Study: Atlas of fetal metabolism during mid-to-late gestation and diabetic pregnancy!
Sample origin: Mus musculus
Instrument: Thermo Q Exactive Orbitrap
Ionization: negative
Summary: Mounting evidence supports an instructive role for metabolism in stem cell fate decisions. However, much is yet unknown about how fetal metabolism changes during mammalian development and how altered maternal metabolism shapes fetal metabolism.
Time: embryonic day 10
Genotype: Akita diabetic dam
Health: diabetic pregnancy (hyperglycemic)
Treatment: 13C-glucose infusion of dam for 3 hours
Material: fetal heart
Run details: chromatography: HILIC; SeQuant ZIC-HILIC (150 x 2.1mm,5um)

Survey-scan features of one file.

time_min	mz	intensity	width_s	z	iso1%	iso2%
11.32	214.939	1.9e4	63	-	-	-
11.32	279.073	1.7e4	18	-	-	-
11.32	282.907	1.3e4	56	-	-	-
11.32	234.933	1.2e4	63	-	-	-
11.38	464.098	4.6e4	21	-	-	-
11.38	134.972	3.2e4	70	-	-	-
11.38	258.892	2.9e4	60	-	-	-
11.38	264.909	2.2e4	60	-	-	-
11.38	223.024	2.2e4	18	-	-	-
11.38	306.077	1.6e4	46	-	-	-
11.38	141.966	1.6e4	67	-	-	-
11.38	280.874	1.6e4	60	-	-	-
11.38	242.914	1.5e4	53	-	-	-
11.38	190.919	1.4e4	60	-	-	-
11.38	168.948	1.2e4	60	-	-	-
11.44	198.015	1.1e5	21	-	-	-
11.44	180.958	5.7e4	63	-	-	-
11.44	126.030	4.3e4	21	-	-	-
11.44	246.930	3.5e4	60	-	-	-
11.44	254.920	3.2e4	70	-	-	-
11.44	178.025	3.0e4	21	-	-	-
11.44	290.030	2.6e4	63	-	-	-
11.44	116.982	2.2e4	25	-	-	-
11.44	294.905	1.9e4	67	-	-	-
11.44	312.012	1.8e4	60	-	-	-
11.44	172.976	1.5e4	57	-	-	-
11.44	188.954	1.5e4	63	-	-	-
11.44	206.937	1.5e4	53	-	-	-
11.44	215.047	1.4e4	90	-	-	-
11.44	152.970	1.4e4	57	-	-	-
11.44	171.960	1.3e4	60	-	-	-
11.44	305.995	1.2e4	56	-	-	-
11.50	182.931	5.9e4	124	-	-	-
11.50	194.940	3.3e4	63	-	-	-
11.50	290.017	1.3e4	50	-	-	-
11.50	262.908	1.2e4	53	-	-	-
11.56	386.034	5.7e4	21	-	-	-
11.56	244.906	2.0e4	60	-	-	-
11.56	214.934	1.2e4	53	-	-	-
11.61	238.870	1.8e5	22	-	-	-
11.61	129.018	1.8e5	18	-	-	-
11.61	237.871	1.7e5	22	-	-	-
11.61	242.873	1.1e5	22	-	-	-
11.61	173.009	1.1e5	29	-	-	-
11.61	236.870	1.0e5	22	-	-	-
11.61	183.027	8.7e4	18	-	-	-
11.61	601.011	7.0e4	18	-	-	-
11.61	159.893	4.8e4	22	-	-	-
11.61	318.849	4.8e4	21	-	-	-
11.61	582.038	4.0e4	18	-	-	-
11.61	585.048	3.9e4	18	-	-	-
11.61	316.848	3.9e4	22	-	-	-
11.61	164.895	3.5e4	22	-	-	-
11.61	289.010	2.7e4	18	-	-	-
11.61	204.005	2.7e4	21	-	-	-
11.61	222.016	2.4e4	35	-	-	-
11.61	622.993	2.4e4	18	-	-	-
11.61	314.848	2.1e4	22	-	-	-
11.61	179.021	2.1e4	18	-	-	-
11.61	197.009	2.0e4	22	-	-	-
11.61	113.023	1.6e4	103	-	-	-
11.61	241.870	1.5e4	14	-	-	-
11.61	402.995	1.3e4	14	-	-	-
11.68	240.871	2.7e5	22	-	-	-
11.68	234.872	1.7e5	18	-	-	-
11.68	239.872	1.1e5	18	-	-	-
11.68	162.893	7.4e4	22	-	-	-
11.68	160.892	5.0e4	22	-	-	-
11.68	156.894	4.3e4	18	-	-	-
11.68	315.849	3.9e4	18	-	-	-
11.68	312.850	3.3e4	18	-	-	-
11.68	158.892	2.8e4	22	-	-	-
11.68	127.014	2.7e4	25	-	-	-
11.68	161.893	2.4e4	25	-	-	-
11.68	317.849	2.3e4	18	-	-	-
11.68	360.869	1.8e4	167	-	-	-
11.68	320.851	1.7e4	18	-	-	-
11.68	150.937	1.5e4	67	-	-	-
11.68	378.880	1.5e4	53	-	-	-
11.68	262.853	1.4e4	14	-	-	-
11.68	398.873	1.3e4	42	-	-	-
11.74	163.998	5.2e4	25	-	-	-
11.74	300.903	2.3e4	67	-	-	-
11.74	316.912	1.4e4	28	-	-	-
11.74	338.895	1.3e4	22	-	-	-
11.74	400.862	1.2e4	50	-	-	-
11.79	183.030	1.1e5	14	-	-	-
11.79	94.992	9.5e4	42	-	-	-
11.79	233.030	4.0e4	18	-	-	-
11.79	112.014	3.1e4	21	-	-	-
11.79	241.010	3.0e4	41	-	-	-
11.79	360.888	1.5e4	46	-	-	-
11.79	223.000	1.3e4	45	-	-	-
11.86	156.004	1.7e5	21	-	-	-
11.91	182.897	9.8e4	21	-	-	-
11.91	323.146	9.5e4	24	1	12	-
11.91	171.029	3.2e4	28	-	-	-
11.91	485.199	2.1e4	21	-	-	-
11.91	345.128	2.1e4	17	-	-	-
11.91	338.887	1.5e4	79	-	-	-
